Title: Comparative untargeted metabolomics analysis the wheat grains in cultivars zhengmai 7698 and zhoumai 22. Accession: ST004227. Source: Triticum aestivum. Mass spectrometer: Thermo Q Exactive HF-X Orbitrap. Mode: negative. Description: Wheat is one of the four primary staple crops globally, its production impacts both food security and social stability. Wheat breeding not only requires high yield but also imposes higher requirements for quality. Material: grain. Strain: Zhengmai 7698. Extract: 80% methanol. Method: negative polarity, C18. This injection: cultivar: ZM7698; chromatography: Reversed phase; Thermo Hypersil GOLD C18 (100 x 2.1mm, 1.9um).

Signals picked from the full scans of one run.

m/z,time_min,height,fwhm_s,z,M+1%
158.8459,1.30,3.9e6,2,-,-
153.8677,1.30,3.4e6,2,-,-
318.9756,1.30,3.1e6,3,-,-
132.9452,1.30,2.9e6,3,-,-
205.8392,1.30,2.7e6,3,-,-
196.8108,1.30,2.4e6,3,-,-
495.0077,1.30,2.2e6,4,-,-
267.9631,1.30,2.2e6,3,-,-
232.9022,1.30,2.1e6,3,-,-
303.0238,1.30,2.1e6,2,-,-
657.0610,1.30,1.9e6,3,-,-
634.0837,1.30,1.8e6,3,-,-
189.9883,1.30,1.6e6,3,-,-
140.0108,1.30,1.5e6,4,-,-
127.0502,1.30,1.4e6,3,-,-
203.7987,1.30,1.3e6,2,-,-
132.8668,1.30,1.3e6,3,-,-
636.0810,1.30,1.3e6,3,-,-
178.0714,1.30,1.2e6,3,-,-
378.9973,1.30,1.2e6,2,-,-
435.0438,1.30,1.2e6,3,-,-
326.9893,1.30,1.2e6,2,-,-
710.0140,1.30,1.1e6,2,-,-
134.9423,1.30,1.1e6,3,-,-
289.9785,1.30,1.0e6,3,-,-
271.1036,1.31,7.8e6,4,-,-
283.0672,1.31,5.0e6,3,-,-
257.9344,1.31,4.9e6,2,-,-
708.1218,1.31,4.4e6,2,-,-
366.0048,1.31,4.3e6,2,-,-
560.1494,1.31,4.2e6,4,-,-
255.0720,1.31,3.7e6,3,-,-
710.1192,1.31,3.1e6,2,-,-
279.0665,1.31,2.8e6,3,-,-
441.9349,1.31,2.8e6,2,-,-
368.0022,1.31,2.6e6,2,-,-
439.9375,1.31,2.5e6,2,-,-
269.0879,1.31,2.4e6,3,-,-
243.0274,1.31,2.1e6,4,-,-
174.0450,1.31,2.0e6,2,-,-
268.9837,1.31,2.0e6,2,-,-
316.0123,1.31,1.8e6,2,-,-
162.0401,1.31,1.6e6,3,-,-
428.0052,1.31,1.6e6,2,-,-
261.0290,1.31,1.6e6,4,-,-
122.9841,1.31,1.5e6,3,-,-
309.0772,1.31,1.4e6,3,-,-
418.1124,1.31,1.4e6,2,-,-
320.9715,1.31,1.2e6,4,-,-
116.9274,1.31,1.1e6,4,-,-
259.0132,1.31,1.0e6,4,-,-
355.0881,1.32,7.2e6,5,-,-
171.0056,1.32,5.8e6,5,-,-
219.9780,1.32,5.6e6,2,-,-
279.0487,1.32,4.4e6,2,-,-
247.0588,1.32,4.3e6,3,-,-
184.0011,1.32,3.9e6,2,-,-
389.1329,1.32,3.8e6,3,-,-
300.0490,1.32,3.7e6,4,-,-
403.1488,1.32,3.7e6,2,-,-
211.0819,1.32,3.6e6,3,-,-
228.0639,1.32,3.6e6,4,-,-
313.1254,1.32,3.1e6,3,-,-
367.0649,1.32,2.4e6,3,-,-
307.1147,1.32,2.2e6,3,-,-
280.0357,1.32,2.2e6,3,-,-
221.4930,1.32,1.9e6,4,-,-
213.0166,1.32,1.8e6,4,-,-
273.0383,1.32,1.8e6,5,-,-
259.0226,1.32,1.8e6,4,-,-
154.9273,1.32,1.8e6,3,-,-
623.1049,1.32,1.6e6,3,-,-
260.0887,1.32,1.4e6,5,-,-
249.0558,1.32,1.3e6,3,-,-
516.1615,1.32,1.3e6,2,-,-
258.0385,1.32,1.3e6,4,-,-
176.9353,1.32,1.1e6,2,-,-
219.0983,1.32,6.9e6,3,-,-
338.0666,1.32,6.8e6,2,-,-
495.1123,1.32,5.9e6,4,-,-
228.0545,1.32,5.6e6,3,-,-
175.0465,1.32,4.8e6,2,-,-
220.0225,1.32,4.6e6,2,-,-
154.0444,1.32,3.8e6,2,-,-
118.0498,1.32,3.6e6,5,-,-
163.0603,1.32,3.6e6,3,-,-
343.1244,1.32,3.5e6,4,-,-
124.9903,1.32,3.4e6,3,-,-
381.0986,1.32,3.4e6,2,-,-
250.0931,1.32,2.5e6,2,-,-
268.0854,1.32,2.3e6,2,-,-
182.9962,1.32,1.9e6,2,-,-
696.1892,1.32,1.7e6,2,-,-
325.0778,1.32,1.6e6,2,-,-
745.1824,1.32,1.4e6,2,-,-
179.0191,1.32,1.4e6,2,-,-
271.0493,1.33,6.6e6,3,-,-
556.1646,1.33,3.8e6,4,-,-
494.1650,1.33,3.3e6,2,-,-
349.0907,1.33,2.1e6,5,-,-
138.9696,1.33,1.7e6,2,-,-
474.1466,1.34,8.1e6,2,-,-
656.2170,1.34,6.5e6,2,-,-
1115.4120,1.34,4.8e6,1,-,-
587.1592,1.34,4.4e6,3,-,-
379.0538,1.34,3.9e6,4,-,-
1277.4641,1.34,3.8e6,2,-,-
657.1654,1.34,3.7e6,2,-,-
581.1935,1.34,3.5e6,2,-,-
1187.3473,1.34,3.1e6,6,-,-
699.2202,1.34,3.0e6,9,-,-
836.2805,1.34,3.0e6,2,-,-
517.1637,1.34,2.7e6,4,-,-
256.0592,1.34,2.6e6,2,-,-
114.0297,1.34,2.5e6,5,-,-
599.1498,1.34,2.4e6,5,-,-
631.1651,1.34,1.7e6,5,-,-
460.1667,1.34,1.3e6,2,-,-
863.2439,1.35,8.3e6,9,-,-
883.2543,1.35,8.0e6,8,-,-
998.3341,1.35,6.1e6,2,1,43
499.1530,1.35,5.8e6,3,-,-
1160.3853,1.35,5.6e6,4,-,-
221.4977,1.35,4.5e6,7,-,-
865.2431,1.35,3.9e6,9,1,48
437.0969,1.35,3.8e6,4,-,-
1027.2963,1.35,2.8e6,5,-,-
691.1852,1.35,2.8e6,9,-,-
453.1012,1.35,2.8e6,3,-,-
1162.3846,1.35,2.7e6,8,-,-
644.2180,1.35,2.6e6,8,-,-
615.1532,1.35,2.6e6,12,-,-
407.0957,1.35,2.5e6,5,-,-
743.2470,1.35,2.3e6,7,-,-
812.2671,1.35,2.2e6,9,-,-
134.7843,1.35,2.1e6,9,-,-
666.2487,1.35,2.1e6,6,-,-
732.2258,1.35,2.0e6,7,-,-
664.1769,1.36,2.9e6,6,-,-
499.1711,1.36,2.3e6,8,-,-
134.7872,1.36,1.9e6,9,-,-
325.1144,1.36,1.7e6,9,-,-
441.0904,1.36,1.7e6,7,-,-
661.2064,1.37,7.9e6,10,1,34
203.1032,1.37,3.2e6,12,-,-
378.9481,1.37,2.3e6,3,-,-
531.2039,1.37,1.9e6,6,-,-
477.1473,1.37,7.8e6,6,-,-
610.1923,1.37,7.0e6,12,-,-
297.0826,1.37,6.3e6,10,-,-
341.2310,1.37,4.7e6,4,-,-
217.0350,1.37,3.6e6,8,-,-
688.1721,1.37,3.3e6,11,-,-
579.1779,1.37,3.3e6,17,-,-
300.9939,1.37,3.2e6,9,-,-
163.0239,1.37,3.1e6,9,-,-
144.0292,1.37,2.3e6,5,-,-
136.0321,1.37,1.5e6,4,-,-
221.0299,1.38,5.3e6,6,-,-
119.0336,1.38,5.2e6,9,-,-
806.2709,1.38,4.2e6,8,-,-
193.0711,1.38,4.2e6,9,-,-
235.0457,1.38,4.0e6,8,-,-
1206.3638,1.38,3.3e6,10,-,-
864.2482,1.38,2.8e6,9,-,-
1026.3010,1.38,2.6e6,6,-,-
377.0408,1.38,2.6e6,6,-,-
567.1607,1.38,2.5e6,9,-,-
152.9853,1.38,2.3e6,6,-,-
565.1620,1.38,2.0e6,4,-,-
116.0342,1.38,1.9e6,2,-,-
154.9976,1.38,1.9e6,6,-,-
119.0320,1.38,1.8e6,8,-,-
327.0933,1.39,7.9e6,9,-,-
295.1033,1.39,7.6e6,11,-,-
461.1511,1.39,7.3e6,13,-,-
810.2466,1.39,7.3e6,11,1,46
221.5019,1.39,6.4e6,4,-,-
933.2941,1.39,5.9e6,8,1,44
491.1616,1.39,4.9e6,11,-,-
177.0397,1.39,4.5e6,10,-,-
695.2249,1.39,4.5e6,11,-,-
695.1892,1.39,4.1e6,8,-,-
1035.3264,1.39,3.8e6,7,1,68
204.0872,1.39,3.6e6,10,-,-
486.1473,1.39,3.5e6,10,-,-
561.1674,1.39,3.4e6,10,-,-
188.0558,1.39,2.6e6,8,-,-
189.0874,1.39,2.5e6,10,-,-
243.0620,1.39,2.5e6,8,-,-
112.0399,1.39,2.3e6,11,-,-
545.2201,1.39,2.3e6,8,-,-
347.0593,1.39,2.2e6,12,-,-
1215.3899,1.39,2.1e6,3,-,-
693.2576,1.39,1.9e6,10,-,-
411.0598,1.39,1.8e6,4,-,-
137.2916,1.39,1.8e6,10,-,-
115.9237,1.39,1.6e6,4,-,-
137.2944,1.39,1.5e6,10,-,-
372.0938,1.39,1.4e6,4,-,-
